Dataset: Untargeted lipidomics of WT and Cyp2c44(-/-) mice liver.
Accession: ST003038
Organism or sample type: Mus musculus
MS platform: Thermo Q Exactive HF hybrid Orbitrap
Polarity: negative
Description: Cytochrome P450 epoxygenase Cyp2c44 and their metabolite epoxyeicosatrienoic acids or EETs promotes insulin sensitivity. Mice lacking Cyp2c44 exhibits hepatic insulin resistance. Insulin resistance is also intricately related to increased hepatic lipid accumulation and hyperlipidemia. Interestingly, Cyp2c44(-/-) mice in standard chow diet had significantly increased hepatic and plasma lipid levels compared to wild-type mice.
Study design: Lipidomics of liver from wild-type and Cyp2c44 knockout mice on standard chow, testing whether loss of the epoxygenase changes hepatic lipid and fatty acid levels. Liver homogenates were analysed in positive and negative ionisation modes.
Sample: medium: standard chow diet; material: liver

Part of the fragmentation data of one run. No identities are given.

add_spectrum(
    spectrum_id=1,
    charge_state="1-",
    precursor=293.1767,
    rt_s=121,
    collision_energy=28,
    productMz=[71.013, 192.116, 220.147, 221.155, 222.158, 236.106, 237.110, 249.186, 293.177],
    height=[7, 4, 31, 98, 3, 100, 4, 13, 38]
)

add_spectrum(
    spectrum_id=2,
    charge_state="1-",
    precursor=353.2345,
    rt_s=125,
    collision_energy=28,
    productMz=[57.035, 59.014, 61.988, 177.157, 225.920, 291.234, 300.969, 309.244, 335.225, 353.238],
    height=[7, 15, 8, 7, 7, 10, 6, 19, 10, 100]
)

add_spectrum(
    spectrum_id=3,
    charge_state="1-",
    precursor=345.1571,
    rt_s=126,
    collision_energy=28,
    productMz=[57.035, 59.014, 83.969, 87.009, 97.066, 99.045, 112.987, 113.061, 151.057, 299.150],
    height=[100, 74, 40, 99, 50, 65, 61, 64, 44, 43]
)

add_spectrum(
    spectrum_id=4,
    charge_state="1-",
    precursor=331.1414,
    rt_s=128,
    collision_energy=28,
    productMz=[57.035, 59.014, 68.995, 73.029, 87.009, 96.911, 99.045, 112.986, 210.144, 331.137],
    height=[58, 78, 35, 29, 72, 29, 100, 82, 31, 74]
)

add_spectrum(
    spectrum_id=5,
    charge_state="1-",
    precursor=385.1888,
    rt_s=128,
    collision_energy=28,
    productMz=[57.035, 59.014, 68.995, 87.009, 112.986, 138.952, 160.986, 213.150, 271.246, 300.962],
    height=[66, 73, 59, 27, 100, 26, 25, 84, 26, 58]
)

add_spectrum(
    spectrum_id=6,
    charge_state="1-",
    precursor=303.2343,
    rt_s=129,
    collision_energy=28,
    productMz=[57.035, 59.014, 73.029, 87.009, 99.045, 158.979, 217.266, 257.103, 265.929, 303.234],
    height=[24, 20, 11, 16, 12, 11, 10, 18, 12, 100]
)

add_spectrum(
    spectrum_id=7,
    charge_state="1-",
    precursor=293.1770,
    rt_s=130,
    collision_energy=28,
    productMz=[71.013, 192.115, 214.888, 220.147, 221.155, 236.078, 236.106, 237.110, 249.187, 293.177],
    height=[10, 3, 3, 30, 89, 3, 100, 3, 10, 43]
)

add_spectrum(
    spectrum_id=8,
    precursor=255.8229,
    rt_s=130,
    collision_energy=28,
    productMz=[217.850, 219.846, 255.823],
    height=[2, 100, 5]
)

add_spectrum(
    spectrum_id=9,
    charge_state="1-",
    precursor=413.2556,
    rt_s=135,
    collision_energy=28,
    productMz=[57.035, 59.014, 59.026, 61.988, 87.009, 112.986, 217.272, 291.791, 413.252],
    height=[30, 58, 26, 64, 32, 86, 52, 31, 100]
)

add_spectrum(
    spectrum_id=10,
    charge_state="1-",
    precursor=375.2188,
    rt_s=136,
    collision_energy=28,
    productMz=[57.035, 59.014, 61.988, 73.029, 83.050, 87.009, 101.025, 215.177, 329.162, 375.218],
    height=[12, 12, 13, 10, 9, 12, 15, 13, 21, 100]
)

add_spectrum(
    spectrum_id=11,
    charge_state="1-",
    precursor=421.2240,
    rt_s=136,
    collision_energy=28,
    productMz=[57.035, 61.988, 64.054, 111.883, 112.986, 218.024, 221.052, 300.956, 412.724],
    height=[46, 100, 31, 31, 58, 48, 35, 41, 41]
)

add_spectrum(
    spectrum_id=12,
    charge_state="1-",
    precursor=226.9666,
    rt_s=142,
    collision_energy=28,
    productMz=[68.995, 73.029, 83.050, 112.986, 114.989, 130.984, 158.979, 183.103, 183.140, 209.118],
    height=[5, 6, 8, 11, 9, 75, 100, 8, 8, 7]
)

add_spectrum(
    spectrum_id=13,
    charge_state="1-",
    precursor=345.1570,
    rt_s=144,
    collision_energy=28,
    productMz=[57.035, 59.014, 87.008, 99.046, 112.986, 214.778, 214.800, 255.966, 300.960, 345.157],
    height=[38, 31, 37, 27, 31, 38, 51, 22, 34, 100]
)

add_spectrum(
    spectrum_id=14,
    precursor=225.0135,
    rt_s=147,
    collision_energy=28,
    productMz=[57.035, 59.014, 68.995, 87.009, 99.926, 112.986, 137.098, 181.088, 181.124, 217.268],
    height=[2, 2, 32, 2, 2, 100, 2, 3, 4, 4]
)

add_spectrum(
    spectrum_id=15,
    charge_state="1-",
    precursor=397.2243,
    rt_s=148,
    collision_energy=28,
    productMz=[57.035, 59.014, 61.988, 68.995, 87.009, 99.926, 112.986, 300.970, 339.252, 353.273],
    height=[52, 81, 49, 47, 70, 62, 100, 63, 52, 46]
)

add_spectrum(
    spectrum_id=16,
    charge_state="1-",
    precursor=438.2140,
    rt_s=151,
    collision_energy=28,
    productMz=[61.988, 74.907, 94.981, 112.986, 132.098, 135.030, 215.163, 215.184],
    height=[100, 4, 4, 8, 4, 4, 10, 8]
)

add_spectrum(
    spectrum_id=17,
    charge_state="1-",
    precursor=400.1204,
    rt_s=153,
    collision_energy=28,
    productMz=[61.988, 87.009, 99.926, 100.934, 112.986, 115.921, 116.929, 144.924, 337.113, 355.121],
    height=[15, 13, 100, 70, 30, 30, 20, 22, 13, 51]
)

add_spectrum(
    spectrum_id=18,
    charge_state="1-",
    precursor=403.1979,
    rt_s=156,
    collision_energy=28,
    productMz=[57.035, 61.988, 68.995, 87.009, 97.066, 99.926, 112.986, 403.197],
    height=[43, 52, 40, 40, 36, 43, 100, 78]
)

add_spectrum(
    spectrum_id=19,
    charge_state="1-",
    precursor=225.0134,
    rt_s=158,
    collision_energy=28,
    productMz=[68.995, 112.986, 137.097, 163.114, 181.087, 181.124, 181.161, 207.103, 218.010],
    height=[27, 100, 4, 3, 4, 4, 9, 4, 2]
)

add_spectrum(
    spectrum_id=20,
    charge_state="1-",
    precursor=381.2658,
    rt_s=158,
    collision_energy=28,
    productMz=[73.029, 209.155, 216.939, 255.198, 300.956, 313.238, 337.276, 345.153, 363.254, 381.268],
    height=[9, 10, 12, 15, 10, 18, 11, 8, 9, 100]
)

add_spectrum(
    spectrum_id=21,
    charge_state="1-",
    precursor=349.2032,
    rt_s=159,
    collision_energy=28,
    productMz=[61.988, 111.045, 153.055, 193.781, 267.013, 300.964, 313.235, 349.200],
    height=[28, 100, 45, 22, 27, 68, 50, 93]
)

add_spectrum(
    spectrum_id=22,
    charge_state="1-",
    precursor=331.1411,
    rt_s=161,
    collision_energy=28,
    productMz=[52.053, 57.035, 59.014, 77.097, 87.009, 99.045, 112.986, 217.160, 285.169, 331.139],
    height=[32, 35, 76, 32, 74, 99, 89, 100, 32, 48]
)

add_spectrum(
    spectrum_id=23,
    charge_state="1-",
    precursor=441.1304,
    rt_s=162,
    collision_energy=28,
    productMz=[57.035, 59.014, 61.988, 68.995, 72.066, 87.009, 99.926, 112.986, 116.930, 300.949],
    height=[4, 11, 4, 44, 4, 4, 4, 100, 4, 5]
)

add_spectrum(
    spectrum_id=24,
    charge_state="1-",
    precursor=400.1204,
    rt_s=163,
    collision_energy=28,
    productMz=[59.014, 61.988, 68.995, 99.926, 100.934, 112.986, 115.921, 300.973, 304.736, 355.120],
    height=[21, 21, 20, 100, 71, 83, 55, 28, 20, 44]
)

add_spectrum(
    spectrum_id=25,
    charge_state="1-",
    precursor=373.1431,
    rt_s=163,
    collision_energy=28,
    productMz=[57.035, 59.014, 61.988, 80.975, 87.009, 112.986, 115.921, 247.170, 300.969, 373.143],
    height=[42, 47, 39, 42, 44, 100, 33, 74, 54, 81]
)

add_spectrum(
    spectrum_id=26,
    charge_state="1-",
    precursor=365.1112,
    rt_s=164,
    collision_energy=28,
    productMz=[74.986, 87.009, 109.065, 128.000, 136.147, 192.890, 300.966],
    height=[82, 82, 100, 75, 79, 69, 87]
)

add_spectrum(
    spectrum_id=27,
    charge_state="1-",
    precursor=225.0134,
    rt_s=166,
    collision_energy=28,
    productMz=[68.995, 87.009, 109.066, 112.986, 137.097, 181.088, 181.123, 181.159, 207.104, 214.144],
    height=[30, 3, 3, 100, 4, 4, 5, 4, 5, 7]
)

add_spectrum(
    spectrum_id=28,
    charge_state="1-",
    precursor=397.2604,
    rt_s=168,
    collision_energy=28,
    productMz=[59.014, 87.009, 99.926, 100.925, 112.986, 119.948, 311.222, 339.251, 361.238, 397.255],
    height=[18, 17, 15, 14, 30, 13, 34, 16, 26, 100]
)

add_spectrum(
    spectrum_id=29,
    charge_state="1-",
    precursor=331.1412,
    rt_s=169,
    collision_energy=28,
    productMz=[52.076, 59.014, 68.995, 87.009, 99.046, 112.986, 160.960, 227.127, 300.932, 300.972],
    height=[32, 77, 44, 49, 100, 98, 40, 32, 34, 40]
)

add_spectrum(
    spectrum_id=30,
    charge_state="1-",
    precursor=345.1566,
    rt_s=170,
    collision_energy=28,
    productMz=[57.035, 59.014, 87.009, 112.986, 300.961, 345.154],
    height=[27, 46, 27, 72, 64, 100]
)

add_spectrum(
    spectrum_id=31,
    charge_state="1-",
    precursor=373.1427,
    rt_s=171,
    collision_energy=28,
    productMz=[57.035, 87.009, 95.050, 97.066, 112.986, 116.928, 121.066, 162.068, 337.238, 373.144],
    height=[43, 56, 61, 47, 100, 42, 93, 62, 59, 53]
)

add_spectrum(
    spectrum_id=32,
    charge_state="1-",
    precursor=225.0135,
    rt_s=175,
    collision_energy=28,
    productMz=[59.014, 68.995, 76.052, 87.009, 112.986, 137.097, 163.114, 181.086, 181.124, 216.228],
    height=[2, 31, 2, 3, 100, 3, 3, 3, 5, 4]
)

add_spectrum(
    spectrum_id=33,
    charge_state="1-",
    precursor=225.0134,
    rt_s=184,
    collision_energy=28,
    productMz=[68.995, 87.009, 112.986, 137.097, 181.124, 213.950],
    height=[33, 3, 100, 3, 3, 5]
)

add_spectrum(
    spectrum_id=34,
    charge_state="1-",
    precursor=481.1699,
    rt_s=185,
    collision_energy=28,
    productMz=[57.035, 61.988, 68.995, 112.986, 183.957, 217.274, 445.242],
    height=[11, 14, 45, 100, 8, 11, 6]
)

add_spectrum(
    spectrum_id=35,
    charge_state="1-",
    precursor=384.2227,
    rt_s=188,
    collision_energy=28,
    productMz=[59.014, 79.957, 99.926, 100.934, 112.986, 175.059, 194.017, 215.868, 300.958, 384.222],
    height=[2, 3, 2, 2, 10, 2, 3, 5, 3, 100]
)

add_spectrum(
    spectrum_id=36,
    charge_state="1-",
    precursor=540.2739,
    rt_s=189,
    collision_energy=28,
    productMz=[59.014, 61.988, 101.024, 112.986, 140.012, 196.038, 214.048, 217.272, 343.226, 540.275],
    height=[31, 43, 43, 53, 21, 21, 29, 28, 47, 100]
)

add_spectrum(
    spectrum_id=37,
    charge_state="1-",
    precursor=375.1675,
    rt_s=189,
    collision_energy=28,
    productMz=[59.014, 87.009, 94.128, 97.066, 112.986, 143.071, 217.274, 300.973, 329.160, 375.171],
    height=[42, 77, 36, 40, 42, 43, 60, 35, 100, 91]
)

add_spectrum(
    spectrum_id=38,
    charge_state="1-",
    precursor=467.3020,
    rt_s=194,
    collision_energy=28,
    productMz=[57.035, 61.988, 64.009, 68.995, 82.019, 92.930, 96.091, 100.934, 112.986, 217.273],
    height=[32, 56, 20, 50, 18, 18, 22, 22, 100, 33]
)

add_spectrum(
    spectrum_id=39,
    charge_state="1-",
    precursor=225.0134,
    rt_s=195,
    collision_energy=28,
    productMz=[68.995, 71.050, 87.009, 112.986, 137.097, 181.124, 207.103, 214.170],
    height=[34, 2, 3, 100, 5, 3, 3, 6]
)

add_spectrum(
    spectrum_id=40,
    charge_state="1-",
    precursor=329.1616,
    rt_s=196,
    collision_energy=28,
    productMz=[57.035, 59.014, 73.029, 85.030, 87.009, 112.986, 115.041, 143.072, 217.276, 329.161],
    height=[17, 32, 14, 11, 31, 21, 14, 32, 22, 100]
)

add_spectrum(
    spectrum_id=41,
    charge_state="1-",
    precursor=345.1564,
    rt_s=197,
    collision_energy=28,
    productMz=[57.035, 59.014, 87.009, 99.045, 112.986, 345.155],
    height=[31, 31, 46, 23, 44, 100]
)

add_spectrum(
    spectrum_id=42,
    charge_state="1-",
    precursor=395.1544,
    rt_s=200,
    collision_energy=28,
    productMz=[99.926, 100.926, 100.933, 115.921, 116.929, 300.966, 333.281, 351.291, 377.141, 395.153],
    height=[43, 13, 48, 19, 76, 26, 12, 19, 28, 100]
)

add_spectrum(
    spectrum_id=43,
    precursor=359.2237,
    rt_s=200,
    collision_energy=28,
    productMz=[57.035, 59.014, 69.034, 87.009, 109.066, 112.986, 155.072, 215.044, 297.224, 359.226],
    height=[38, 84, 60, 49, 58, 83, 51, 62, 44, 100]
)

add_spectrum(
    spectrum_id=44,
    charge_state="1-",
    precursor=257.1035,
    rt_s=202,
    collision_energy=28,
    productMz=[57.035, 59.014, 87.009, 99.045, 137.061, 153.092, 195.175, 197.082, 239.094, 257.107],
    height=[31, 52, 51, 26, 24, 62, 28, 32, 23, 100]
)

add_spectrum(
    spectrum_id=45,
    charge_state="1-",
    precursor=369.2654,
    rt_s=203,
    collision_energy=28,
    productMz=[57.035, 59.014, 87.009, 112.986, 116.929, 206.257, 307.264, 311.225, 351.250, 351.294],
    height=[66, 66, 100, 86, 39, 38, 65, 49, 56, 65]
)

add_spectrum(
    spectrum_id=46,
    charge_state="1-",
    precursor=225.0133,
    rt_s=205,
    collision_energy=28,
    productMz=[57.035, 68.995, 87.009, 112.017, 112.986, 137.097, 179.057, 181.088, 181.124, 193.924],
    height=[3, 30, 3, 3, 100, 3, 2, 3, 4, 2]
)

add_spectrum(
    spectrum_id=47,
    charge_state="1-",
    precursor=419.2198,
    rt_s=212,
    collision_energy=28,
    productMz=[57.035, 61.988, 87.009, 99.045, 113.061, 115.921, 116.930, 214.981, 300.969, 335.834],
    height=[60, 42, 57, 42, 39, 37, 34, 100, 49, 37]
)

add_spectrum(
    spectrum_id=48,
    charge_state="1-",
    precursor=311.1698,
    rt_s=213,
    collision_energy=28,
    productMz=[57.035, 99.044, 174.956, 183.012, 211.133, 267.232, 268.723, 293.212, 300.975, 311.169],
    height=[1, 1, 2, 4, 1, 2, 1, 5, 1, 100]
)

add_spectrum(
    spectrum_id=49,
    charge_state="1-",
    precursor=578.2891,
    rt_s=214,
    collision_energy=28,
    productMz=[59.014, 61.988, 78.959, 101.025, 152.996, 214.849, 250.048, 283.242, 327.235, 578.289],
    height=[5, 16, 10, 5, 100, 7, 8, 10, 23, 87]
)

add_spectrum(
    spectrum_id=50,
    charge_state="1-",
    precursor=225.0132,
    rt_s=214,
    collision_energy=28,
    productMz=[68.995, 87.009, 112.986, 137.097, 181.125, 181.160, 218.036],
    height=[31, 3, 100, 4, 4, 2, 3]
)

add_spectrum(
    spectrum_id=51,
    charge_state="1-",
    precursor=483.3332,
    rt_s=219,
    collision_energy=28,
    productMz=[57.035, 59.014, 61.988, 68.995, 87.009, 112.986, 116.929, 300.986, 400.952, 423.313],
    height=[52, 48, 54, 37, 78, 100, 51, 43, 35, 52]
)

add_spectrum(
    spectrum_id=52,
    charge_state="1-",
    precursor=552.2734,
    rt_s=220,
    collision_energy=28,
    productMz=[59.014, 61.988, 112.986, 152.996, 277.217, 283.244, 300.956, 327.232, 502.300, 552.273],
    height=[8, 33, 16, 11, 14, 19, 13, 52, 8, 100]
)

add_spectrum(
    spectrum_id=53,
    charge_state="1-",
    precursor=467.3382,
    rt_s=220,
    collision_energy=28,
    productMz=[57.035, 59.014, 61.988, 68.995, 87.009, 112.986, 157.812, 255.198, 405.339, 467.339],
    height=[11, 7, 15, 8, 9, 13, 7, 10, 13, 100]
)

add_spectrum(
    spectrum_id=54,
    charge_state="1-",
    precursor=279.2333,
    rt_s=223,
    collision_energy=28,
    productMz=[214.236, 279.233],
    height=[6, 100]
)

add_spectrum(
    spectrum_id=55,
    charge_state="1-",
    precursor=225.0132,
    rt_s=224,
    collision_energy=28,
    productMz=[57.035, 68.011, 68.995, 112.986, 137.097, 181.087, 181.123, 181.161, 207.102],
    height=[3, 2, 26, 100, 5, 2, 3, 2, 4]
)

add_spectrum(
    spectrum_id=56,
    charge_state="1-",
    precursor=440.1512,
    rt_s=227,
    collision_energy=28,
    productMz=[61.988, 99.926, 100.934, 112.986, 115.921, 116.929, 144.924, 360.143, 377.144, 395.153],
    height=[20, 97, 100, 17, 60, 28, 48, 14, 21, 60]
)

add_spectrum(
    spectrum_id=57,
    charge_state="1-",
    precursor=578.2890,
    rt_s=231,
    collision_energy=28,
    productMz=[59.014, 61.988, 78.958, 100.934, 152.996, 216.203, 250.048, 283.244, 327.233, 578.289],
    height=[6, 21, 13, 7, 100, 8, 13, 6, 14, 86]
)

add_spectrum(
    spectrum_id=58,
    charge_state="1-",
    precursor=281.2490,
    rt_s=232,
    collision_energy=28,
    productMz=[57.035, 82.004, 112.929, 112.986, 146.091, 213.810, 213.835, 237.151, 281.253],
    height=[3, 3, 4, 5, 4, 8, 7, 3, 100]
)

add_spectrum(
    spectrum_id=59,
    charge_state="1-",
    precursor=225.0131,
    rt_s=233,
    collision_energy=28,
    productMz=[57.034, 68.995, 87.009, 112.986, 137.098, 163.113, 181.087, 181.123, 207.103],
    height=[2, 29, 3, 100, 3, 2, 2, 3, 3]
)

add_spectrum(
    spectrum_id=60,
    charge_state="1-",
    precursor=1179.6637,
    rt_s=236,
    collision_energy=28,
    productMz=[224.069, 229.197, 242.081, 283.243, 327.234, 328.238, 552.310, 553.320, 612.331, 613.334],
    height=[3, 6, 7, 28, 58, 4, 100, 9, 70, 9]
)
